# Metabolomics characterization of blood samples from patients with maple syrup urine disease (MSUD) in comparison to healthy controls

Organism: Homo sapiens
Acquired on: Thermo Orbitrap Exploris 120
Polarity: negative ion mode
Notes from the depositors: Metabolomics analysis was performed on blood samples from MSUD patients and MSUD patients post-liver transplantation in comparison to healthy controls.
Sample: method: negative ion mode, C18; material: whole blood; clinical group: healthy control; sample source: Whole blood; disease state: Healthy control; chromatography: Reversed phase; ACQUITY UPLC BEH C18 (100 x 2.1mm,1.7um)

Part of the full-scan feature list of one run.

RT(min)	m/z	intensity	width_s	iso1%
2.58	497.1669	1.3e5	2	-
2.58	112.0152	1.2e5	3	-
2.58	255.2461	6.7e5	4	-
2.58	585.3522	4.6e5	3	57
2.58	545.4214	3.5e5	3	32
2.58	778.5965	3.1e5	2	53
2.58	508.3407	2.8e5	2	-
2.58	608.3932	2.3e5	2	-
2.58	463.3795	2.3e5	3	-
2.58	650.3653	1.8e5	4	-
2.58	248.0801	1.4e5	4	-
2.58	145.0268	9.9e4	14	-
2.58	84.7235	9.3e4	5	-
2.59	287.9944	3.8e5	77	-
2.59	789.5269	3.5e5	9	-
2.59	664.3808	3.0e5	3	-
2.59	653.4297	2.2e5	2	-
2.59	712.4921	2.0e5	2	-
2.59	316.2542	1.7e5	2	-
2.59	727.6097	2.8e5	5	-
2.59	558.3330	2.1e5	1	-
2.59	303.2330	1.7e5	6	-
2.59	385.2804	1.6e5	2	-
2.59	522.4246	1.6e5	8	-
2.59	588.5108	1.3e5	3	-
2.59	157.1234	1.1e5	3	-
2.59	118.0159	1.4e5	4	-
2.59	147.0187	1.3e5	26	-
2.59	558.4013	1.1e5	3	-
2.60	203.0347	4.0e5	27	-
2.60	790.5300	1.4e5	4	-
2.60	506.3249	1.0e5	2	-
2.60	378.2418	9.3e4	4	-
2.60	875.5360	8.8e4	3	-
2.60	788.5235	7.5e5	8	-
2.60	515.4107	2.2e5	3	-
2.60	547.4371	1.6e5	9	-
2.60	857.6751	1.4e5	11	-
2.60	585.3862	1.4e5	3	-
2.60	901.5514	1.4e5	2	-
2.60	334.2835	1.3e5	3	-
2.60	185.0819	5.5e4	2	-
2.61	521.4213	4.3e5	9	-
2.61	871.6911	2.8e5	21	58
2.61	679.3173	1.3e5	2	-
2.61	522.3224	7.7e4	2	-
2.61	464.3314	1.7e5	55	-
2.62	495.4057	7.6e5	4	38
2.62	451.3429	1.4e5	3	-
2.62	115.0208	1.3e5	17	-
2.62	707.5948	1.1e5	5	-
2.62	584.4169	8.5e4	5	-
2.62	103.0245	8.0e4	6	-
2.62	602.5268	7.1e4	2	-
2.62	238.9688	5.6e4	10	-
2.62	715.5673	2.0e5	3	49
2.62	451.3794	2.0e5	12	-
2.62	467.3743	1.3e5	2	-
2.62	800.5446	1.1e5	4	-
2.62	742.5863	1.1e5	2	-
2.62	746.5532	8.5e4	4	-
2.62	85.0295	7.5e4	7	-
2.62	753.5543	6.0e4	6	-
2.62	173.1183	5.3e4	1	-
2.63	119.0350	1.4e5	13	-
2.63	218.9581	9.0e4	2	-
2.63	221.0820	8.8e4	5	-
2.63	405.2679	6.5e4	3	-
2.63	149.0343	4.8e4	4	-
2.63	505.3324	1.8e5	5	38
2.63	520.3515	1.5e5	5	-
2.63	635.0731	7.8e4	4	-
2.63	226.1279	7.3e4	10	-
2.63	165.0398	6.9e4	4	-
2.63	327.2906	6.6e4	3	-
2.63	213.1496	6.2e4	4	-
2.63	391.2970	6.0e4	2	-
2.63	737.5311	5.2e4	2	-
2.63	383.3166	5.1e4	2	-
2.64	421.3688	2.1e5	6	29
2.64	171.1027	1.4e5	33	-
2.64	695.4196	6.4e4	3	-
2.64	524.4405	5.6e4	2	-
2.64	658.4903	2.6e5	6	36
2.64	796.5133	1.4e5	5	-
2.64	728.5600	1.0e5	4	-
2.64	66.1663	1.0e5	6	-
2.64	617.4764	8.1e4	3	-
2.64	246.0454	7.6e4	6	-
2.64	353.3062	7.2e4	5	-
2.64	844.5110	6.8e4	4	-
2.64	863.5654	6.4e4	4	-
2.64	114.9493	4.8e4	4	-
2.64	281.2405	6.4e5	1	-
2.64	900.5948	2.2e5	11	-
2.64	886.5790	1.4e5	8	50
2.64	87.0087	1.1e5	2	-
2.64	395.3532	1.1e5	4	-
2.64	780.5834	1.0e5	9	-
2.64	439.3794	8.2e4	8	-
2.64	507.3813	7.8e4	9	-
2.64	537.4160	7.7e4	4	-
2.64	147.0470	7.6e4	4	-
2.64	355.2855	7.4e4	5	-
2.64	174.9547	6.6e4	5	-
2.64	351.2518	6.2e4	5	-
2.64	331.2661	5.6e4	4	-
2.64	701.5334	5.5e4	3	-
2.64	842.5823	4.6e4	2	-
2.65	821.5665	3.2e5	12	48
2.65	333.2800	2.9e5	5	-
2.65	80.0016	1.1e5	12	-
2.65	744.5543	1.1e5	2	-
2.65	293.1396	6.1e4	10	-
2.65	128.9604	5.8e4	9	-
2.65	452.3828	5.7e4	8	-
2.65	218.0311	5.7e4	10	-
2.66	359.2955	4.0e5	4	25
2.66	441.3950	2.0e5	4	-
2.66	204.0176	7.3e4	8	-
2.66	916.5686	6.1e4	5	-
2.66	690.6044	8.6e4	9	-
2.66	161.9136	7.6e4	3	-
2.66	89.3979	6.6e4	10	-
2.66	103.0401	5.6e4	10	-
2.67	720.4976	3.3e5	8	44
2.67	90.9552	3.1e5	11	-
2.67	91.0667	1.2e5	11	-
2.67	678.6042	1.1e5	10	-
2.67	130.0873	4.4e4	5	-
2.67	806.5825	2.6e5	14	-
2.67	856.5111	1.4e5	9	57
2.67	861.5023	1.0e5	3	54
2.67	890.5219	7.8e4	5	-
2.68	205.0140	1.0e5	6	-
2.68	887.6858	9.9e4	8	59
2.68	504.3906	5.5e4	3	-
2.68	341.3062	5.5e4	3	-
2.68	598.5038	4.7e4	2	-
2.68	417.2108	4.7e4	9	-
2.68	346.1772	6.9e5	3	25
2.68	409.3688	2.3e5	4	28
2.68	92.7260	1.4e5	7	-
2.68	479.3744	1.3e5	4	35
2.68	255.2257	8.0e4	3	-
2.68	577.3748	7.5e4	3	-
2.68	805.6229	6.1e4	7	-
2.68	158.9391	7.7e5	3	-
2.68	845.5071	3.8e5	3	65
2.68	173.9548	7.5e4	11	-
2.68	455.3380	7.3e4	3	-
2.68	388.2927	4.5e4	3	-
2.69	794.5478	1.1e5	9	-
2.69	133.0314	1.1e5	9	-
2.69	427.3793	8.1e4	5	-
2.69	490.3305	7.3e4	3	-
2.69	92.8375	6.0e4	7	-
2.69	219.0294	5.4e4	3	-
2.69	818.4874	4.6e4	2	-
2.69	818.6419	4.4e4	6	-
2.69	807.5855	5.7e4	9	-
2.69	383.3167	4.7e4	4	-
2.70	397.3436	7.9e4	3	-
2.70	530.4298	7.2e4	13	-
2.70	173.1183	5.9e4	7	-
2.70	449.3124	2.0e5	12	-
2.70	165.0408	1.5e5	3	-
2.70	901.5981	1.3e5	12	33
2.71	596.3934	4.8e4	2	-
2.71	385.3113	4.7e4	4	-
2.71	796.5476	4.5e4	4	-
2.71	508.3498	6.9e4	10	-
2.72	703.5521	4.6e4	5	-
2.72	568.4664	4.6e4	4	-
2.73	397.3688	4.8e5	3	25
2.73	494.3934	5.2e4	4	-
2.73	165.0408	1.2e5	2	-
2.73	235.9792	5.6e4	5	-
2.73	885.6701	5.6e4	8	-
2.73	370.2786	5.2e4	3	-
2.73	134.0108	4.5e4	5	-
2.73	679.6077	4.4e4	3	-
2.73	435.3481	1.6e5	6	34
2.73	393.3739	1.1e5	8	-
2.73	822.6107	5.1e4	8	-
2.73	285.2072	4.4e4	6	-
2.74	792.5760	7.3e5	12	47
2.74	568.3986	1.7e5	3	35
2.74	698.4849	1.1e5	16	-
2.74	171.0290	5.0e4	3	-
2.74	591.3905	2.2e5	3	42
2.74	848.6292	1.7e5	15	-
2.74	372.3120	6.8e4	4	-
2.74	569.4983	6.5e4	4	-
2.74	435.3148	5.4e4	4	-
2.74	433.3686	5.4e4	2	-
2.74	223.0200	4.5e4	8	-
2.75	397.3324	4.8e5	3	25
2.75	833.6112	1.6e5	13	-
2.75	386.3276	1.6e5	3	34
2.75	795.5512	7.7e4	9	-
2.75	217.0504	5.8e4	6	-
2.75	850.5986	4.4e4	3	-
2.75	369.3010	1.4e5	5	32
2.75	580.4940	7.4e4	3	-
2.75	848.5646	6.3e4	4	-
2.76	672.4693	3.5e5	7	-
2.76	568.4948	1.7e5	7	-
2.76	211.1340	5.7e4	8	-
2.76	105.0172	7.1e5	4	-
2.76	554.3817	4.4e4	4	-
2.77	594.5106	2.2e5	7	42
2.77	554.4790	5.6e4	3	-
2.77	241.1810	4.5e4	4	-
2.77	158.9391	7.0e5	4	-
2.77	575.4684	6.0e5	15	38
2.77	367.3581	4.2e5	9	31
2.77	312.8233	7.1e4	2	-
2.77	82.5048	6.9e4	16	-
2.77	493.3543	6.4e4	5	-
2.77	247.0417	6.0e4	7	-
2.78	120.0316	5.4e5	15	-
2.78	549.4527	2.6e5	15	-
2.78	803.5634	1.2e5	11	-
2.78	453.3951	9.3e4	12	-
2.78	673.4721	9.2e4	8	-
2.78	779.5799	4.3e5	16	-
2.78	847.5834	1.6e5	6	55
2.78	729.6258	1.6e5	4	43
2.78	459.2264	1.5e5	4	-
2.78	286.2725	1.1e5	1	-
2.78	466.3303	9.4e4	3	-
2.78	415.3218	8.2e4	4	-
2.78	173.0819	7.7e4	9	-
2.78	156.9447	6.1e4	9	-
2.78	143.0714	4.9e4	7	-
2.78	131.0350	4.7e4	3	-
2.78	168.0302	4.6e4	2	-
2.79	831.5951	5.8e5	10	-
2.79	529.4264	2.4e5	11	-
2.79	593.5518	2.1e5	3	34
2.79	343.2854	1.9e5	4	-
2.79	630.5579	1.6e5	4	-
2.79	93.8458	1.2e5	5	-
2.79	117.0193	1.2e5	4	-
2.79	495.3151	1.1e5	4	-
2.79	407.2835	8.0e4	2	-
2.79	858.6792	7.5e4	4	-
2.79	871.6272	6.7e4	2	-
2.79	171.1391	6.6e4	8	-
2.79	571.4695	6.3e4	8	-
2.79	70.8163	7.2e5	4	-
2.79	381.2412	3.4e5	3	23
2.79	589.5178	2.1e5	3	55
2.79	71.0671	1.2e5	4	-
2.79	235.9789	8.6e4	2	-
2.79	387.2962	8.5e4	5	-
2.79	597.4851	8.3e4	6	-
2.79	165.0193	7.8e4	5	-
2.79	912.5945	7.7e4	7	-
2.79	71.0665	6.4e4	3	-
2.79	159.8352	6.2e4	2	-
2.80	390.2921	1.9e5	5	-
2.80	368.2418	1.7e5	4	-
2.80	743.5984	1.6e5	4	49
2.80	615.5389	1.0e5	4	-
2.80	540.5081	9.8e4	5	-
2.80	824.5425	8.3e4	4	-
2.80	311.9816	8.2e4	3	-
2.80	705.4864	7.4e4	4	-
2.80	869.6751	6.8e4	3	-
2.80	539.3586	6.2e4	2	-
2.80	171.0292	5.8e4	9	-
2.80	447.2705	5.7e4	5	-
2.80	388.2924	4.8e5	5	-
2.80	553.3748	1.6e5	3	-
2.80	70.8156	1.6e5	4	-
2.80	794.5836	1.1e5	8	-
2.80	460.2243	9.2e4	3	-
2.80	687.5786	7.1e4	5	-
2.80	196.0251	6.6e4	20	-
2.80	203.0866	6.1e4	5	-
2.80	594.9634	5.4e4	2	-
2.81	127.0013	7.6e5	3	-
2.81	778.5771	7.5e5	19	-
2.81	351.2516	3.6e5	4	22
2.81	629.5549	3.6e5	4	-
2.81	284.2573	3.3e5	4	-
2.81	555.4420	3.1e5	9	-
2.81	383.1896	2.1e5	3	-
2.81	93.8458	1.3e5	7	-
2.81	926.6104	1.2e5	10	81
2.81	641.5731	1.2e5	2	-
2.81	495.4057	1.1e5	5	-
2.81	461.3639	9.5e4	3	-
2.81	479.4109	8.6e4	4	-
2.81	638.4640	6.8e4	11	-
2.81	185.1183	6.5e4	4	-
2.81	700.4924	4.5e4	1	-
2.81	417.3222	5.3e5	5	27
2.81	832.6072	3.5e5	13	-
2.81	335.2958	2.9e5	3	20
2.81	344.2850	2.1e5	5	34
2.81	539.5046	2.0e5	5	-
2.81	605.4061	1.1e5	3	-
2.81	569.4981	7.9e4	2	-
2.81	820.5627	6.9e4	3	-
2.81	872.6356	4.7e4	2	-
2.82	66.0098	2.5e5	105	-
2.82	79.6141	1.6e5	11	-
2.82	853.5796	1.6e5	8	-
2.82	848.5645	9.5e4	2	-
2.82	550.4560	9.3e4	12	-
2.82	90.0277	8.8e4	6	-
2.82	402.3082	7.9e4	3	-
2.82	678.6040	7.2e4	15	-
2.82	235.9790	6.3e4	3	-
2.82	707.5943	6.1e4	2	-
2.82	220.9602	6.1e4	15	-
2.82	378.2416	6.0e4	3	-
2.82	171.1391	5.5e4	1	-
2.82	403.3053	1.8e5	6	-
2.82	798.5270	1.3e5	7	-
2.82	556.4455	1.1e5	9	-
2.82	461.3430	8.1e4	3	-
2.82	770.5697	7.8e4	3	-
2.82	119.0237	6.2e4	9	-
2.82	187.0612	6.1e4	16	-
2.82	114.9493	5.3e4	4	-
2.82	121.0349	4.9e4	2	-
2.82	158.9391	7.9e5	5	-
2.82	191.0711	6.3e4	3	-
2.82	93.9573	5.7e4	15	-
2.82	68.0016	4.7e4	3	-
2.83	491.3203	1.2e5	4	-
2.83	610.4091	7.2e4	4	-
2.83	595.5141	6.2e4	3	-
2.83	703.5518	6.2e4	8	-
2.83	118.0365	5.5e4	9	-
2.83	869.6009	5.0e4	2	-
2.83	852.5762	2.9e5	9	-
2.83	503.4108	2.2e5	18	36
2.83	892.6070	6.4e4	6	-
2.83	247.0419	4.7e4	1	-
2.83	187.1340	4.7e4	2	-
2.83	168.0302	4.5e4	2	-
2.84	815.5641	8.4e4	10	-
2.84	313.0786	4.4e5	8	-
2.84	744.5515	1.8e5	2	-
2.84	168.9894	9.4e4	12	-
2.84	383.3168	8.5e4	6	-
2.84	735.5658	6.9e4	5	-
2.84	679.4709	5.3e4	5	-
2.85	165.0408	5.1e5	2	-
2.85	697.4814	2.3e5	8	-
2.85	379.3218	8.2e4	4	-
2.85	816.5316	7.6e4	8	-
2.85	297.0474	7.5e4	8	-
2.85	690.6043	7.3e4	15	-
2.85	286.2743	7.0e4	4	-
2.85	852.6116	6.8e4	9	-
2.85	235.9792	4.5e4	2	-
2.85	311.2956	6.9e5	6	25
2.85	223.0283	2.6e5	9	-
2.85	843.5512	2.1e5	9	71
2.85	791.5416	1.4e5	12	-
2.85	255.2242	7.2e4	3	-
2.85	597.5006	5.3e4	2	-
2.85	912.5688	5.1e4	2	-
2.86	127.0013	6.9e5	5	-
2.86	93.3979	3.0e5	7	-
2.86	325.3112	2.1e5	8	-
2.86	93.5094	1.3e5	8	-
2.86	166.0404	6.8e4	6	-
2.86	149.0096	6.5e4	2	-
2.86	288.9943	5.7e4	9	-
2.86	103.0400	5.1e4	10	-
2.86	122.0234	5.1e4	6	-
2.86	411.3844	5.6e5	4	29
2.86	239.0597	5.0e5	10	-
2.86	98.3951	1.2e5	7	-
2.86	91.0221	1.1e5	7	-
2.86	443.2477	7.7e4	3	-
2.86	850.6348	6.3e4	5	-
2.86	315.0755	6.1e4	6	-
2.86	79.7256	5.9e4	12	-
2.86	98.5065	5.8e4	6	-
2.86	482.2546	5.4e4	2	-
2.86	147.0470	5.3e4	4	-
2.86	728.5599	4.9e4	7	-
2.86	167.0378	4.9e4	5	-
2.86	912.5057	4.8e4	1	-
2.86	143.0212	4.8e4	3	-
2.86	922.5792	1.7e5	7	61
2.86	314.0778	1.2e5	2	-
2.86	91.8405	6.3e4	6	-
2.86	845.6733	6.3e4	16	-
2.86	204.0855	5.2e4	25	-
2.87	519.3481	7.1e5	6	40
2.87	505.3330	1.8e5	6	-
